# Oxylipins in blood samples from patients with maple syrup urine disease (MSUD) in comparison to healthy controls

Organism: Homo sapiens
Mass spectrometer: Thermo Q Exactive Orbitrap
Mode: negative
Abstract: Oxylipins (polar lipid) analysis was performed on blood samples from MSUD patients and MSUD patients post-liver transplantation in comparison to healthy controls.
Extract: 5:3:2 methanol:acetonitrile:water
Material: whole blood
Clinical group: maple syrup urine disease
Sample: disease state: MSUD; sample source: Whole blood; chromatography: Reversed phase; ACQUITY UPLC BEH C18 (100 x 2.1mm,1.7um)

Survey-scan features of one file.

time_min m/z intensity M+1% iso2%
0.36 217.073 1.4e5 - -
0.36 181.072 1.4e5 - -
0.36 230.104 1.3e5 - -
0.36 209.067 1.3e5 - -
0.36 142.040 1.2e5 - -
0.36 188.057 1.2e5 - -
0.36 167.045 1.2e5 - -
0.36 135.030 1.1e5 - -
0.36 156.040 1.1e5 - -
0.36 162.030 1.0e5 - -
0.36 177.041 1.0e5 - -
0.36 176.057 9.5e4 - -
0.36 115.029 8.0e4 - -
0.36 178.072 7.8e4 - -
0.36 225.089 7.0e4 - -
0.36 169.051 6.3e4 - -
0.36 124.014 5.9e4 - -
0.36 126.038 5.9e4 - -
0.36 208.083 5.5e4 - -
0.36 253.094 5.5e4 - -
0.36 188.046 5.4e4 - -
0.36 226.073 5.3e4 - -
0.37 219.088 2.0e5 - -
0.37 135.019 1.3e5 - -
0.37 241.084 7.6e4 - -
0.37 200.057 7.3e4 - -
0.37 159.030 6.8e4 - -
0.37 207.052 6.4e4 - -
0.37 192.088 6.4e4 - -
0.37 211.083 6.2e4 - -
0.37 125.872 6.0e4 - -
0.37 182.056 1.8e5 - -
0.37 208.072 1.3e5 - -
0.37 149.054 1.1e5 - -
0.37 218.068 9.8e4 - -
0.37 226.083 8.1e4 - -
0.37 206.068 8.0e4 - -
0.37 243.100 7.5e4 - -
0.37 229.083 7.4e4 - -
0.37 200.067 7.3e4 - -
0.37 189.041 7.2e4 - -
0.37 231.099 6.2e4 - -
0.37 234.088 6.1e4 - -
0.37 273.111 5.4e4 - -
0.38 187.062 3.2e5 - -
0.38 158.035 9.4e4 - -
0.38 249.099 9.3e4 - -
0.38 244.084 8.8e4 - -
0.38 103.013 8.3e4 - -
0.38 135.038 7.6e4 - -
0.38 185.056 6.8e4 - -
0.38 211.072 6.5e4 - -
0.38 197.067 6.5e4 - -
0.38 158.045 6.4e4 - -
0.38 217.961 5.3e4 - -
0.39 286.131 6.0e4 - -
0.39 246.886 6.2e4 - -
0.39 207.836 6.0e4 - -
0.40 143.035 5.8e4 - -
0.41 275.115 7.1e4 - -
0.41 124.058 6.9e4 - -
0.42 225.099 6.2e4 - -
0.42 200.880 5.7e4 - -
0.42 118.931 5.7e4 - -
0.43 248.960 6.1e4 - -
0.45 294.146 9.6e4 - -
0.45 170.081 8.3e4 - -
0.45 207.125 7.0e4 - -
0.45 234.088 5.8e4 - -
0.45 237.135 5.5e4 - -
0.45 177.102 5.4e4 - -
0.46 211.108 8.8e4 - -
0.46 180.113 7.7e4 - -
0.46 262.131 6.6e4 - -
0.46 259.130 6.1e4 - -
0.46 239.115 6.1e4 - -
0.46 258.136 6.1e4 - -
0.46 282.146 5.6e4 - -
0.47 229.119 6.3e4 - -
0.47 236.878 5.5e4 - -
0.48 122.060 6.4e4 - -
0.49 173.092 6.6e4 - -
0.49 275.152 6.1e4 - -
0.49 184.108 6.1e4 - -
0.50 268.130 6.8e4 - -
0.50 270.146 5.8e4 - -
0.50 213.124 8.5e4 - -
0.50 182.081 8.4e4 - -
0.50 207.113 6.4e4 - -
0.50 243.135 5.9e4 - -
0.51 255.135 2.0e5 - -
0.51 154.905 1.7e5 - -
0.51 294.954 1.4e5 - -
0.52 232.922 4.1e5 - -
0.52 275.906 1.8e5 - -
0.52 156.998 3.9e5 - -
0.52 206.955 3.5e5 - -
0.52 210.940 3.5e5 - -
0.52 332.927 2.0e5 - -
0.52 158.970 1.7e5 - -
